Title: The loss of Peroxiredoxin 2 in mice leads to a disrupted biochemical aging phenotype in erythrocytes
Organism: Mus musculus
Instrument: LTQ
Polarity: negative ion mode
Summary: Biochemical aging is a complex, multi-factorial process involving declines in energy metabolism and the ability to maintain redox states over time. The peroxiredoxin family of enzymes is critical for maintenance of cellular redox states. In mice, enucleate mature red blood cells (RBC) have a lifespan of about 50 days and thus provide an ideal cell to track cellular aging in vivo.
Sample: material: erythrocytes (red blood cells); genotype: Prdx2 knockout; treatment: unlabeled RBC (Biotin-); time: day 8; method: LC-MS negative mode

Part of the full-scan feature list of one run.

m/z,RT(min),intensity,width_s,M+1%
264.3,6.67,2.0e3,4,-
264.9,6.68,1.7e3,4,-
295.0,6.68,1.7e3,1,-
329.7,6.70,1.7e3,4,-
516.4,6.70,1.0e3,2,-
273.4,6.70,1.6e3,2,-
274.7,6.71,2.3e3,4,-
303.0,6.73,1.3e3,7,-
373.4,6.73,1.1e3,5,-
238.1,6.74,1.0e3,2,-
268.7,6.75,1.5e3,4,-
262.1,6.75,1.1e3,4,-
406.9,6.76,1.0e3,6,32
234.2,6.77,1.7e3,4,-
280.3,6.77,1.5e3,5,-
324.7,6.80,1.1e3,2,-
314.6,6.83,1.9e3,13,-
363.4,6.85,1.9e3,1,-
272.3,6.86,1.0e3,5,-
295.2,6.86,1.1e3,5,-
315.2,6.90,1.4e3,5,-
379.7,6.92,1.0e3,2,-
316.0,6.94,4.9e3,3,-
274.8,6.94,4.0e3,4,-
272.5,6.94,2.5e3,7,-
298.3,6.94,1.5e3,4,-
380.2,6.94,1.3e3,10,-
258.9,6.95,9.6e3,4,-
252.5,6.95,7.4e3,11,-
120.3,6.95,3.8e3,4,-
373.5,6.95,1.1e3,4,-
268.3,6.95,1.0e3,10,-
313.0,6.95,1.5e3,5,-
268.6,6.95,1.4e3,7,-
225.1,6.96,3.6e3,7,-
286.4,6.96,3.4e3,21,-
363.1,6.96,3.2e3,4,-
301.1,6.96,3.0e3,15,-
250.4,6.96,2.4e3,9,-
305.1,6.96,1.3e3,3,-
338.5,6.96,1.1e3,6,-
311.4,6.96,1.0e3,4,-
246.0,6.97,6.0e3,11,-
300.2,6.97,4.5e3,6,-
244.4,6.97,3.6e3,2,-
226.5,6.97,3.6e3,4,-
202.3,6.97,3.4e3,5,-
206.3,6.97,2.9e3,3,-
299.2,6.97,2.8e3,7,-
260.0,6.97,2.7e3,4,-
156.2,6.97,2.6e3,31,-
204.2,6.97,2.2e3,9,-
329.6,6.97,1.7e3,3,-
248.2,6.97,1.5e3,5,-
263.1,6.97,1.4e3,12,-
331.6,6.97,1.3e3,2,-
290.0,6.97,1.0e3,6,-
270.4,6.98,1.9e3,3,-
285.4,6.98,1.9e3,13,-
303.1,6.98,1.7e3,4,-
328.5,6.98,1.6e3,2,-
262.1,6.98,1.1e3,12,-
313.5,6.98,1.7e3,4,-
293.2,6.98,1.5e3,7,-
324.5,6.98,1.2e3,5,-
302.1,6.98,1.2e3,4,-
258.3,6.99,2.5e3,6,-
288.1,6.99,2.1e3,15,-
339.6,6.99,1.1e3,3,-
238.2,6.99,1.0e3,6,-
120.4,7.00,5.9e3,6,-
280.4,7.00,2.2e3,9,-
245.4,7.01,4.1e3,4,-
110.2,7.01,2.4e3,9,-
379.0,7.01,1.5e3,6,-
212.2,7.02,4.2e3,12,-
372.7,7.02,1.2e3,9,-
294.5,7.02,1.1e3,3,-
374.5,7.02,1.0e3,5,-
516.6,7.02,1.0e3,2,33
314.4,7.03,1.6e3,16,-
366.0,7.03,1.2e3,3,-
373.5,7.03,1.1e3,2,-
330.5,7.04,2.0e3,8,-
379.4,7.04,1.1e3,4,-
330.8,7.06,1.7e3,4,-
264.2,7.06,1.3e3,16,-
325.0,7.07,1.1e3,5,-
311.4,7.07,1.1e3,7,-
264.5,7.07,1.3e3,3,-
312.2,7.08,1.0e3,8,-
272.6,7.10,1.8e3,5,-
521.0,7.10,1.1e3,4,-
245.0,7.11,1.6e3,6,-
260.8,7.13,1.0e3,4,-
329.0,7.14,1.9e3,11,-
302.3,7.14,1.5e3,4,-
348.4,7.14,1.3e3,4,-
316.4,7.16,3.9e3,10,-
315.3,7.16,1.8e3,6,-
226.2,7.17,2.1e3,5,-
240.2,7.17,1.4e3,6,-
248.2,7.17,1.2e3,5,-
266.4,7.18,2.6e3,7,-
204.3,7.18,2.3e3,6,-
293.1,7.19,1.3e3,9,-
312.6,7.19,1.2e3,2,-
111.3,7.19,3.0e3,10,-
264.1,7.19,1.5e3,2,-
289.1,7.20,1.5e3,3,-
263.0,7.20,1.1e3,2,-
313.7,7.21,1.1e3,3,-
372.6,7.22,1.4e3,7,-
226.5,7.23,1.8e3,3,-
295.2,7.24,1.7e3,5,-
333.6,7.24,1.6e3,4,34
303.0,7.24,1.3e3,4,-
327.4,7.25,1.2e3,3,-
330.6,7.25,2.1e3,13,-
329.3,7.25,1.5e3,5,-
326.7,7.27,1.1e3,2,-
315.1,7.28,1.9e3,7,-
350.4,7.29,1.8e3,4,-
273.0,7.29,1.5e3,7,-
314.2,7.30,1.3e3,5,-
288.3,7.31,1.5e3,4,-
222.3,7.31,2.8e3,5,-
258.6,7.32,2.8e3,5,-
312.3,7.33,1.0e3,9,-
262.1,7.34,1.0e3,10,-
280.5,7.34,2.3e3,3,-
272.3,7.34,1.1e3,18,-
288.7,7.34,1.0e3,5,-
278.2,7.37,1.2e3,16,-
314.4,7.37,1.2e3,3,-
226.1,7.41,1.4e3,9,-
294.8,7.41,1.4e3,5,-
272.9,7.44,1.5e3,3,-
315.6,7.45,1.8e3,11,-
314.5,7.46,1.1e3,4,-
